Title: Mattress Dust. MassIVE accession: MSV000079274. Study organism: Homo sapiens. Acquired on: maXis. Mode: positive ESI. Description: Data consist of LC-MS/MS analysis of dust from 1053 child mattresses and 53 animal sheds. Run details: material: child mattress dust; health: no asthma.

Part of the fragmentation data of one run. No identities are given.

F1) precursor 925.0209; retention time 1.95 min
moz = [565.9473, 677.9751, 678.9738, 789.9938, 922.0112, 923.0101];
relInt = [23, 31, 29, 34, 999, 306];

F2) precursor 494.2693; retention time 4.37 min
moz = [144.0787, 491.2551, 491.7640, 492.2599, 494.2695];
relInt = [59, 50, 105, 51, 999];

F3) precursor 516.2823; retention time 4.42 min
moz = [133.0846, 240.1141, 277.0979, 513.2731, 513.7673, 516.2794];
relInt = [61, 58, 53, 53, 106, 999];

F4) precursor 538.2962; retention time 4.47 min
moz = [133.0862, 177.1136, 538.2966];
relInt = [115, 90, 999];

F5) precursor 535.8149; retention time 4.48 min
moz = [133.0845, 144.0815, 166.0904, 221.1386, 513.2689];
relInt = [787, 736, 813, 672, 999];

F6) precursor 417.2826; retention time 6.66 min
moz = [379.1759, 397.1894, 417.2808];
relInt = [45, 105, 999];

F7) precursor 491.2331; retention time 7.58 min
moz = [357.1545, 369.0984, 401.1640, 419.1622, 421.1446, 428.1449, 447.1635, 489.3382, 491.2324];
relInt = [53, 42, 49, 44, 45, 46, 60, 116, 999];

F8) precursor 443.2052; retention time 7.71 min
moz = [142.9393, 363.2462, 443.2052];
relInt = [138, 29, 999];

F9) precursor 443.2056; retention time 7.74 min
moz = [142.9388, 195.0630, 363.2510, 437.1902, 443.2042];
relInt = [184, 36, 141, 37, 999];

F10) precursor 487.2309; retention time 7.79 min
moz = [142.9389, 365.1468, 367.2824, 368.2790, 383.1535, 384.1608, 401.1649, 407.2776, 419.1787, 437.1856, 438.1917, 487.2315];
relInt = [104, 57, 44, 25, 62, 28, 54, 105, 174, 72, 28, 999];

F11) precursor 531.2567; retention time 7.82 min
moz = [142.9396, 411.3086, 412.3148, 419.1829, 451.2974, 531.2544];
relInt = [39, 104, 40, 36, 44, 999];

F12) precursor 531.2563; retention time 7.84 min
moz = [142.9399, 411.3119, 451.3008, 531.2571];
relInt = [54, 105, 35, 999];

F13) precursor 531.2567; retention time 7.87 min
moz = [142.9376, 411.3050, 412.3062, 427.3023, 531.2571];
relInt = [62, 89, 54, 50, 999];

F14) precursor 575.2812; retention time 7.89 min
moz = [239.0905, 455.3290, 575.2819];
relInt = [55, 120, 999];

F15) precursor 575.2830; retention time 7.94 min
moz = [455.3323, 456.3421, 487.2432, 495.3244, 575.2812];
relInt = [114, 39, 37, 43, 999];

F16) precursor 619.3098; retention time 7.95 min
moz = [499.3554, 500.3541, 539.3406, 619.3072];
relInt = [54, 45, 45, 999];

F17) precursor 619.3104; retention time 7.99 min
moz = [206.0604, 499.3604, 500.3659, 619.3108];
relInt = [11, 57, 26, 999];

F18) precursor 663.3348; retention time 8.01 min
moz = [543.3874, 544.3948, 583.3643, 661.3914, 663.3363];
relInt = [31, 20, 14, 10, 999];

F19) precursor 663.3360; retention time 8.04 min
moz = [543.3892, 544.3861, 583.3816, 661.3939, 663.3350];
relInt = [61, 26, 11, 26, 999];

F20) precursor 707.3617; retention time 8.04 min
moz = [587.4081, 588.4186, 607.4224, 705.4208, 707.3623];
relInt = [22, 15, 15, 15, 999];

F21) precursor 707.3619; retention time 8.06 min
moz = [587.4147, 588.4099, 605.4315, 606.4200, 607.4246, 707.3624];
relInt = [33, 19, 17, 14, 24, 999];

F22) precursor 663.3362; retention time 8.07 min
moz = [543.3900, 661.4080, 663.3362];
relInt = [88, 27, 999];

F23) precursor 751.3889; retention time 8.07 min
moz = [631.4362, 650.4538, 651.4454, 751.3869];
relInt = [27, 31, 41, 999];

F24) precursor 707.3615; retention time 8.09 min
moz = [587.4108, 606.4351, 607.4292, 707.3604];
relInt = [49, 21, 28, 999];

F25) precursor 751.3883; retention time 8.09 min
moz = [650.4462, 751.3861];
relInt = [32, 999];

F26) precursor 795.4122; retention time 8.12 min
moz = [694.4783, 795.4152];
relInt = [66, 999];

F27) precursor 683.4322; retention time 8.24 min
moz = [597.3174, 683.4346];
relInt = [41, 999];

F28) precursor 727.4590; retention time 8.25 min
moz = [727.4580];
relInt = [999];

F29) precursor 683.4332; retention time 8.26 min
moz = [683.4333];
relInt = [999];

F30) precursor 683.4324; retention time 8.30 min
moz = [597.3190, 683.4313];
relInt = [38, 999];

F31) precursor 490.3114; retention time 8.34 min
moz = [133.0840, 177.1126, 377.2199, 487.3006, 487.3586, 487.8022, 490.3098];
relInt = [56, 69, 53, 57, 79, 76, 999];

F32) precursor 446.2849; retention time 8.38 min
moz = [166.0878, 443.2745, 443.3311, 446.2858];
relInt = [83, 130, 92, 999];

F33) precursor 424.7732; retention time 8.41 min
moz = [142.9402, 309.2798, 324.3238, 325.3327, 383.1862, 385.1750, 424.7704];
relInt = [164, 936, 999, 111, 155, 270, 235];

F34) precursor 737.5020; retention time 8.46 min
moz = [737.5023];
relInt = [999];

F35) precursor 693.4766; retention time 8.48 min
moz = [133.0830, 693.4773];
relInt = [6, 999];

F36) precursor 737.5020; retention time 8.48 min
moz = [737.5001];
relInt = [999];

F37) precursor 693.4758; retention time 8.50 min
moz = [693.4742];
relInt = [999];

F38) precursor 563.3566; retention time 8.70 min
moz = [133.0856, 144.0751, 377.2121, 427.2087, 561.3969, 563.3558];
relInt = [77, 66, 52, 75, 843, 999];

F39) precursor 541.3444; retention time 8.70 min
moz = [133.0840, 144.0748, 166.0889, 177.1101, 333.1887, 340.3206, 341.3190, 538.8289, 541.3438];
relInt = [81, 117, 47, 65, 61, 125, 63, 66, 999];

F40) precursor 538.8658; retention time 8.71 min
moz = [133.0852, 144.0779, 155.0972, 177.1113, 221.1388, 283.2630, 289.1628, 340.3224, 377.2159];
relInt = [693, 905, 408, 494, 534, 544, 382, 999, 465];
